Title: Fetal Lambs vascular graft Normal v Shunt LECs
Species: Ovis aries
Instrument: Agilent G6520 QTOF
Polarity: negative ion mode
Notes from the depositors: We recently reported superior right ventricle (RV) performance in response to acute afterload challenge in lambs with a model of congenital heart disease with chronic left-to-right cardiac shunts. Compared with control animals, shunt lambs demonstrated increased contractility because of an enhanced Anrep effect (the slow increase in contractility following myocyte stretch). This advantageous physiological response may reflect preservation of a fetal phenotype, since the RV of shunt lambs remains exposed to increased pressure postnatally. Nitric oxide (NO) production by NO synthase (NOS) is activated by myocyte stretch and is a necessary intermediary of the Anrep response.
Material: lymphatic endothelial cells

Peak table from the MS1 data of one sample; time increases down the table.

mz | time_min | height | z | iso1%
325.184 | 16.56 | 1.0e3 | - | -
406.020 | 16.58 | 1.0e3 | - | -
143.014 | 16.58 | 1.0e3 | - | -
444.020 | 16.58 | 9.4e2 | - | -
410.851 | 16.59 | 1.3e3 | - | -
194.878 | 16.59 | 1.1e3 | - | -
361.070 | 16.59 | 1.0e3 | - | -
202.983 | 16.59 | 9.2e2 | - | -
150.979 | 16.59 | 8.5e2 | - | -
737.080 | 16.61 | 1.1e3 | - | -
450.030 | 16.61 | 9.6e2 | - | -
276.947 | 16.63 | 1.1e3 | - | -
422.845 | 16.63 | 1.0e3 | - | -
425.030 | 16.63 | 8.9e2 | - | -
143.107 | 16.64 | 1.6e3 | - | -
390.018 | 16.64 | 1.4e3 | - | -
134.875 | 16.66 | 1.1e3 | - | -
138.869 | 16.66 | 8.3e2 | - | -
143.012 | 16.69 | 1.1e3 | - | -
265.039 | 16.71 | 1.2e3 | - | -
115.076 | 16.71 | 1.0e3 | - | -
305.219 | 16.71 | 8.2e2 | - | -
438.852 | 16.73 | 1.1e3 | - | -
170.832 | 16.73 | 1.0e3 | - | -
412.832 | 16.74 | 9.6e2 | - | -
196.876 | 16.74 | 9.5e2 | - | -
278.945 | 16.79 | 1.1e3 | - | -
188.935 | 16.79 | 9.2e2 | - | -
448.883 | 16.79 | 8.5e2 | - | -
416.807 | 16.81 | 8.5e2 | - | -
284.266 | 16.83 | 1.0e3 | - | -
252.902 | 16.84 | 1.3e3 | - | -
194.937 | 16.84 | 1.3e3 | - | -
173.959 | 16.86 | 9.3e2 | - | -
407.281 | 16.88 | 8.6e2 | - | -
156.948 | 16.91 | 8.9e2 | - | -
292.894 | 16.93 | 1.3e3 | - | -
256.236 | 16.93 | 1.2e3 | - | -
170.831 | 16.93 | 1.1e3 | - | -
122.967 | 16.94 | 1.6e3 | - | -
408.855 | 16.94 | 1.0e3 | - | -
300.991 | 16.96 | 9.7e2 | - | -
223.024 | 16.96 | 8.6e2 | - | -
396.850 | 16.98 | 1.1e3 | - | -
234.914 | 16.98 | 9.1e2 | - | -
352.853 | 17.01 | 8.9e2 | - | -
422.839 | 17.03 | 1.1e3 | - | -
1033.985 | 17.03 | 9.3e2 | - | -
305.215 | 17.03 | 8.3e2 | - | -
158.922 | 17.04 | 9.1e2 | - | -
426.832 | 17.04 | 8.7e2 | - | -
192.882 | 17.06 | 1.3e3 | - | -
229.010 | 17.08 | 1.2e3 | - | -
336.894 | 17.08 | 1.0e3 | 1 | 32
474.842 | 17.08 | 8.2e2 | - | -
396.856 | 17.09 | 1.1e3 | - | -
278.943 | 17.09 | 9.5e2 | - | -
172.829 | 17.09 | 8.2e2 | - | -
201.026 | 17.11 | 1.2e3 | - | -
436.856 | 17.11 | 1.1e3 | - | -
234.917 | 17.11 | 1.1e3 | - | -
434.867 | 17.13 | 9.6e2 | - | -
156.950 | 17.14 | 8.4e2 | - | -
173.956 | 17.18 | 1.2e3 | - | -
325.184 | 17.18 | 1.0e3 | - | -
422.839 | 17.21 | 1.3e3 | - | -
408.862 | 17.21 | 1.0e3 | - | -
229.013 | 17.21 | 9.3e2 | - | -
263.996 | 17.21 | 9.0e2 | - | -
170.833 | 17.23 | 1.1e3 | - | -
300.992 | 17.23 | 9.8e2 | - | -
410.843 | 17.23 | 9.7e2 | - | -
216.926 | 17.23 | 9.5e2 | - | -
258.919 | 17.24 | 1.7e3 | - | -
171.135 | 17.24 | 1.3e3 | - | -
194.935 | 17.24 | 1.1e3 | - | -
134.874 | 17.24 | 1.1e3 | - | -
256.898 | 17.26 | 1.3e3 | - | -
410.852 | 17.26 | 1.1e3 | - | -
265.038 | 17.26 | 8.3e2 | - | -
252.905 | 17.29 | 1.2e3 | - | -
407.277 | 17.29 | 9.2e2 | - | -
420.855 | 17.29 | 8.9e2 | - | -
438.851 | 17.34 | 1.1e3 | - | -
352.855 | 17.34 | 9.1e2 | - | -
292.890 | 17.36 | 1.8e3 | - | -
350.852 | 17.36 | 9.3e2 | - | -
424.836 | 17.38 | 1.0e3 | - | -
174.956 | 17.39 | 1.2e3 | - | -
336.896 | 17.39 | 1.2e3 | - | -
311.168 | 17.39 | 1.0e3 | - | -
170.831 | 17.41 | 1.0e3 | - | -
234.919 | 17.41 | 8.7e2 | - | -
176.044 | 17.43 | 9.4e2 | - | -
272.883 | 17.44 | 1.5e3 | - | -
410.850 | 17.44 | 1.2e3 | - | -
474.846 | 17.46 | 8.7e2 | - | -
305.219 | 17.46 | 8.3e2 | - | -
466.023 | 17.51 | 9.6e2 | - | -
223.022 | 17.51 | 8.6e2 | - | -
178.975 | 17.53 | 8.6e2 | - | -
171.138 | 17.54 | 1.3e3 | - | -
691.975 | 17.54 | 1.3e3 | - | -
412.830 | 17.54 | 1.2e3 | - | -
769.072 | 17.54 | 1.0e3 | 1 | 37
150.041 | 17.56 | 1.7e3 | - | -
462.002 | 17.56 | 9.8e2 | - | -
319.045 | 17.56 | 9.2e2 | - | -
133.012 | 17.56 | 8.2e2 | - | -
422.013 | 17.58 | 1.6e3 | - | -
434.872 | 17.58 | 9.0e2 | - | -
256.895 | 17.59 | 9.3e2 | - | -
280.236 | 17.59 | 8.5e2 | - | -
336.898 | 17.63 | 1.1e3 | - | -
265.036 | 17.63 | 9.8e2 | - | -
216.922 | 17.68 | 9.1e2 | - | -
254.901 | 17.69 | 1.6e3 | - | -
227.201 | 17.69 | 1.1e3 | - | -
352.857 | 17.69 | 8.2e2 | - | -
265.146 | 17.71 | 1.1e3 | - | -
235.182 | 17.71 | 8.4e2 | - | -
256.895 | 17.76 | 9.8e2 | - | -
194.936 | 17.79 | 1.6e3 | - | -
325.187 | 17.79 | 9.1e2 | - | -
173.958 | 17.81 | 1.3e3 | - | -
209.007 | 17.83 | 9.8e2 | - | -
408.859 | 17.84 | 1.1e3 | - | -
115.076 | 17.84 | 8.8e2 | - | -
282.251 | 17.86 | 1.6e3 | - | -
155.946 | 17.88 | 1.3e3 | - | -
174.955 | 17.88 | 1.1e3 | - | -
438.857 | 17.88 | 9.7e2 | - | -
311.169 | 17.88 | 9.0e2 | - | -
216.925 | 17.88 | 8.4e2 | - | -
252.904 | 17.89 | 1.3e3 | - | -
229.010 | 17.89 | 1.2e3 | - | -
170.832 | 17.89 | 1.1e3 | - | -
410.854 | 17.89 | 1.0e3 | - | -
171.135 | 17.91 | 1.3e3 | - | -
282.249 | 17.93 | 1.2e3 | - | -
258.918 | 17.94 | 1.7e3 | - | -
156.948 | 17.94 | 9.6e2 | - | -
256.898 | 17.96 | 1.2e3 | - | -
336.895 | 17.98 | 1.5e3 | - | -
325.182 | 17.98 | 1.1e3 | - | -
422.849 | 17.98 | 8.8e2 | - | -
133.013 | 18.01 | 1.7e3 | - | -
407.279 | 18.01 | 1.0e3 | - | -
199.170 | 18.03 | 1.3e3 | - | -
352.854 | 18.03 | 1.1e3 | - | -
412.830 | 18.03 | 1.1e3 | - | -
227.202 | 18.03 | 9.3e2 | - | -
250.016 | 18.03 | 8.6e2 | - | -
474.842 | 18.06 | 1.4e3 | 1 | 40
310.902 | 18.06 | 1.0e3 | - | -
440.854 | 18.06 | 8.3e2 | - | -
311.166 | 18.08 | 9.3e2 | - | -
297.153 | 18.09 | 8.6e2 | - | -
265.148 | 18.11 | 1.3e3 | - | -
129.091 | 18.11 | 8.8e2 | - | -
256.237 | 18.13 | 1.0e3 | - | -
229.014 | 18.13 | 1.0e3 | - | -
359.980 | 18.13 | 9.9e2 | - | -
256.900 | 18.13 | 8.3e2 | - | -
508.947 | 18.14 | 1.6e3 | - | -
559.030 | 18.14 | 1.4e3 | - | -
171.139 | 18.14 | 1.3e3 | - | -
195.051 | 18.14 | 1.3e3 | - | -
534.943 | 18.14 | 1.3e3 | - | -
455.970 | 18.14 | 1.2e3 | - | -
196.878 | 18.14 | 1.2e3 | - | -
595.000 | 18.14 | 1.1e3 | - | -
516.935 | 18.14 | 9.9e2 | - | -
437.959 | 18.14 | 8.7e2 | - | -
342.964 | 18.14 | 8.6e2 | - | -
199.000 | 18.16 | 1.4e3 | - | -
400.965 | 18.16 | 1.0e3 | - | -
410.847 | 18.16 | 1.0e3 | - | -
225.007 | 18.18 | 8.4e2 | - | -
374.973 | 18.19 | 1.4e3 | - | -
254.899 | 18.19 | 1.3e3 | - | -
276.950 | 18.19 | 1.1e3 | - | -
96.970 | 18.19 | 1.1e3 | - | -
333.021 | 18.19 | 9.4e2 | - | -
172.830 | 18.21 | 1.1e3 | - | -
581.367 | 18.21 | 9.0e2 | 1 | 39
379.991 | 18.24 | 1.1e3 | - | -
380.985 | 18.26 | 9.8e2 | - | -
424.838 | 18.28 | 1.1e3 | - | -
408.858 | 18.28 | 1.1e3 | - | -
412.836 | 18.28 | 9.4e2 | - | -
201.027 | 18.29 | 1.2e3 | - | -
396.056 | 18.31 | 9.1e2 | - | -
371.972 | 18.31 | 8.9e2 | - | -
194.988 | 18.33 | 1.6e3 | - | -
219.017 | 18.33 | 1.5e3 | - | -
256.898 | 18.33 | 1.2e3 | - | -
436.857 | 18.33 | 1.1e3 | - | -
174.055 | 18.33 | 8.4e2 | - | -
228.975 | 18.34 | 1.1e3 | - | -
73.030 | 18.34 | 1.1e3 | - | -
214.997 | 18.36 | 1.6e3 | - | -
194.880 | 18.36 | 1.3e3 | - | -
434.868 | 18.36 | 1.1e3 | - | -
152.045 | 18.36 | 1.0e3 | - | -
957.063 | 18.36 | 9.4e2 | - | -
291.198 | 18.36 | 8.7e2 | - | -
405.025 | 18.38 | 1.8e3 | - | -
192.883 | 18.38 | 1.5e3 | - | -
962.090 | 18.38 | 8.9e2 | - | -
820.042 | 18.39 | 1.6e3 | - | -
256.239 | 18.39 | 1.2e3 | - | -
1018.090 | 18.39 | 1.1e3 | - | -
422.844 | 18.41 | 1.0e3 | - | -
802.028 | 18.43 | 1.7e3 | 1 | 46
484.964 | 18.43 | 1.0e3 | - | -
408.012 | 18.44 | 1.4e3 | - | -
252.900 | 18.44 | 9.6e2 | - | -
158.921 | 18.44 | 9.6e2 | - | -
241.974 | 18.44 | 9.6e2 | - | -
373.967 | 18.44 | 9.5e2 | - | -
201.025 | 18.46 | 1.3e3 | - | -
807.990 | 18.46 | 1.3e3 | - | -
781.027 | 18.46 | 9.4e2 | - | -
950.040 | 18.51 | 1.4e3 | 1 | 33
414.819 | 18.51 | 1.0e3 | - | -
196.875 | 18.53 | 1.0e3 | - | -
256.896 | 18.53 | 9.2e2 | - | -
223.023 | 18.53 | 8.8e2 | - | -
194.880 | 18.54 | 1.3e3 | - | -
222.025 | 18.54 | 9.6e2 | - | -
172.829 | 18.54 | 8.9e2 | - | -
166.975 | 18.54 | 8.7e2 | - | -
440.850 | 18.54 | 8.3e2 | - | -
78.958 | 18.54 | 8.2e2 | - | -
222.939 | 18.56 | 1.2e3 | - | -
377.007 | 18.56 | 8.7e2 | - | -
422.850 | 18.56 | 8.3e2 | - | -
96.970 | 18.58 | 1.5e3 | - | -
456.966 | 18.58 | 1.4e3 | - | -
161.008 | 18.58 | 8.9e2 | - | -
304.920 | 18.59 | 1.4e3 | - | -
336.899 | 18.59 | 1.2e3 | - | -
284.943 | 18.59 | 9.4e2 | - | -
424.838 | 18.59 | 9.2e2 | - | -
414.937 | 18.59 | 8.4e2 | - | -
440.856 | 18.61 | 1.0e3 | - | -
412.832 | 18.61 | 1.0e3 | - | -
365.941 | 18.61 | 9.3e2 | - | -
436.859 | 18.63 | 1.3e3 | - | -
232.925 | 18.63 | 1.3e3 | - | -
446.894 | 18.63 | 8.2e2 | - | -
196.976 | 18.64 | 1.8e3 | - | -
325.188 | 18.64 | 9.9e2 | - | -
209.005 | 18.64 | 9.0e2 | - | -
396.861 | 18.66 | 9.5e2 | - | -
216.923 | 18.69 | 8.6e2 | - | -
496.888 | 18.71 | 1.3e3 | - | -
196.880 | 18.71 | 9.5e2 | - | -
456.968 | 18.71 | 9.2e2 | - | -
185.108 | 18.73 | 1.3e3 | - | -
276.944 | 18.73 | 1.1e3 | - | -
498.880 | 18.73 | 8.9e2 | - | -
342.945 | 18.73 | 8.8e2 | - | -
341.940 | 18.74 | 1.3e3 | - | -
234.914 | 18.74 | 1.2e3 | - | -
185.149 | 18.74 | 8.3e2 | - | -
78.960 | 18.76 | 1.0e3 | - | -
336.897 | 18.78 | 1.8e3 | - | -
410.851 | 18.81 | 1.2e3 | - | -
234.917 | 18.81 | 1.0e3 | - | -
278.945 | 18.81 | 9.0e2 | - | -
155.945 | 18.84 | 1.1e3 | - | -
254.901 | 18.86 | 1.4e3 | - | -
156.949 | 18.86 | 8.6e2 | - | -
156.945 | 18.88 | 1.0e3 | - | -
196.878 | 18.89 | 1.2e3 | - | -
412.836 | 18.89 | 1.1e3 | 1 | 28
448.880 | 18.89 | 9.3e2 | - | -
280.942 | 18.89 | 8.4e2 | - | -
194.936 | 18.91 | 1.7e3 | - | -
396.863 | 18.91 | 1.4e3 | - | -
474.845 | 18.91 | 1.1e3 | 1 | 38
265.147 | 18.91 | 1.1e3 | - | -
176.045 | 18.93 | 1.1e3 | - | -
256.237 | 18.94 | 1.0e3 | - | -
311.168 | 18.94 | 9.7e2 | - | -
77.040 | 18.96 | 1.7e3 | - | -
407.277 | 18.96 | 1.0e3 | - | -
233.044 | 18.96 | 9.0e2 | - | -
362.052 | 18.96 | 8.7e2 | - | -
408.860 | 18.98 | 1.2e3 | - | -
199.169 | 18.98 | 1.1e3 | - | -
155.947 | 18.98 | 1.0e3 | - | -
171.138 | 19.03 | 1.5e3 | - | -
378.985 | 19.03 | 1.2e3 | - | -
216.925 | 19.04 | 1.1e3 | - | -
581.365 | 19.04 | 9.6e2 | - | -
245.958 | 19.04 | 8.9e2 | - | -
265.032 | 19.04 | 8.8e2 | - | -
227.942 | 19.04 | 8.6e2 | - | -
1176.232 | 19.06 | 8.2e2 | - | -
410.857 | 19.08 | 1.1e3 | - | -
252.910 | 19.08 | 1.1e3 | - | -
356.941 | 19.08 | 8.8e2 | - | -
436.872 | 19.09 | 1.7e3 | - | -
278.945 | 19.09 | 1.3e3 | - | -
209.006 | 19.09 | 1.2e3 | - | -
478.887 | 19.11 | 1.3e3 | - | -
256.236 | 19.11 | 1.1e3 | - | -
396.217 | 19.13 | 1.2e3 | - | -
245.955 | 19.14 | 1.1e3 | - | -
256.895 | 19.14 | 9.9e2 | - | -
418.905 | 19.14 | 9.4e2 | - | -
251.018 | 19.14 | 8.6e2 | - | -
382.898 | 19.14 | 8.6e2 | - | -
401.904 | 19.16 | 1.0e3 | - | -
436.865 | 19.18 | 1.5e3 | - | -
258.917 | 19.18 | 1.4e3 | - | -
250.020 | 19.18 | 9.2e2 | - | -
323.930 | 19.19 | 1.3e3 | - | -
593.999 | 19.19 | 1.2e3 | - | -
439.040 | 19.19 | 1.0e3 | - | -
301.005 | 19.21 | 1.3e3 | - | -
478.880 | 19.21 | 8.9e2 | - | -
529.992 | 19.23 | 1.3e3 | - | -
422.846 | 19.23 | 1.1e3 | - | -
1031.016 | 19.23 | 1.0e3 | - | -
305.216 | 19.23 | 8.6e2 | - | -
250.022 | 19.23 | 8.5e2 | - | -
875.030 | 19.24 | 1.7e3 | 1 | 29
469.985 | 19.24 | 1.7e3 | - | -
278.941 | 19.24 | 1.4e3 | - | -
436.052 | 19.24 | 1.4e3 | - | -
485.981 | 19.24 | 1.3e3 | - | -
325.181 | 19.24 | 1.1e3 | - | -
607.976 | 19.24 | 9.2e2 | - | -
427.216 | 19.24 | 8.6e2 | - | -
519.013 | 19.26 | 1.3e3 | - | -
276.947 | 19.26 | 1.2e3 | - | -
691.975 | 19.26 | 1.1e3 | - | -
868.062 | 19.26 | 1.1e3 | - | -
243.970 | 19.28 | 8.4e2 | - | -
256.898 | 19.29 | 1.2e3 | - | -
372.967 | 19.29 | 9.8e2 | - | -
378.989 | 19.31 | 1.7e3 | 1 | 22
234.919 | 19.31 | 1.6e3 | - | -
193.025 | 19.33 | 1.7e3 | - | -
134.973 | 19.33 | 8.2e2 | - | -
201.025 | 19.34 | 1.3e3 | - | -
265.147 | 19.34 | 9.3e2 | - | -
227.204 | 19.34 | 9.1e2 | - | -
436.859 | 19.36 | 1.3e3 | - | -
407.274 | 19.36 | 9.9e2 | - | -
398.859 | 19.36 | 9.6e2 | - | -
1031.013 | 19.36 | 9.4e2 | - | -
406.861 | 19.36 | 9.0e2 | - | -
161.002 | 19.36 | 8.9e2 | - | -
265.033 | 19.38 | 9.3e2 | - | -
264.035 | 19.38 | 8.8e2 | - | -
280.235 | 19.38 | 8.3e2 | - | -
218.927 | 19.39 | 1.1e3 | - | -
395.865 | 19.39 | 8.5e2 | - | -
274.881 | 19.41 | 9.0e2 | 3 | 61
122.968 | 19.43 | 1.2e3 | - | -
138.941 | 19.43 | 9.3e2 | - | -
311.170 | 19.43 | 8.3e2 | - | -
98.952 | 19.44 | 1.1e3 | - | -
434.870 | 19.44 | 9.3e2 | - | -
300.996 | 19.48 | 1.1e3 | - | -
250.020 | 19.48 | 9.4e2 | - | -
438.855 | 19.49 | 1.5e3 | - | -
196.884 | 19.49 | 1.0e3 | - | -
398.853 | 19.49 | 9.6e2 | - | -
443.256 | 19.51 | 9.6e2 | - | -
424.838 | 19.54 | 9.9e2 | - | -
434.878 | 19.54 | 8.8e2 | - | -
286.912 | 19.58 | 8.4e2 | - | -
436.862 | 19.59 | 1.3e3 | - | -
440.858 | 19.61 | 1.3e3 | - | -
115.075 | 19.61 | 1.1e3 | - | -
253.030 | 19.61 | 8.4e2 | - | -
412.830 | 19.63 | 1.7e3 | - | -
282.251 | 19.63 | 1.4e3 | - | -
323.007 | 19.63 | 8.2e2 | - | -
196.880 | 19.64 | 1.3e3 | - | -
174.955 | 19.68 | 1.7e3 | - | -
194.936 | 19.68 | 1.6e3 | - | -
534.811 | 19.68 | 1.6e3 | - | -
691.972 | 19.68 | 1.0e3 | - | -
436.857 | 19.69 | 1.3e3 | - | -
243.968 | 19.69 | 9.9e2 | - | -
227.200 | 19.69 | 8.4e2 | - | -
397.862 | 19.71 | 1.4e3 | - | -
322.929 | 19.71 | 9.9e2 | - | -
265.146 | 19.71 | 8.8e2 | - | -
194.891 | 19.73 | 1.7e3 | - | -
396.215 | 19.73 | 9.1e2 | - | -
229.011 | 19.73 | 8.7e2 | - | -
193.024 | 19.74 | 1.8e3 | - | -
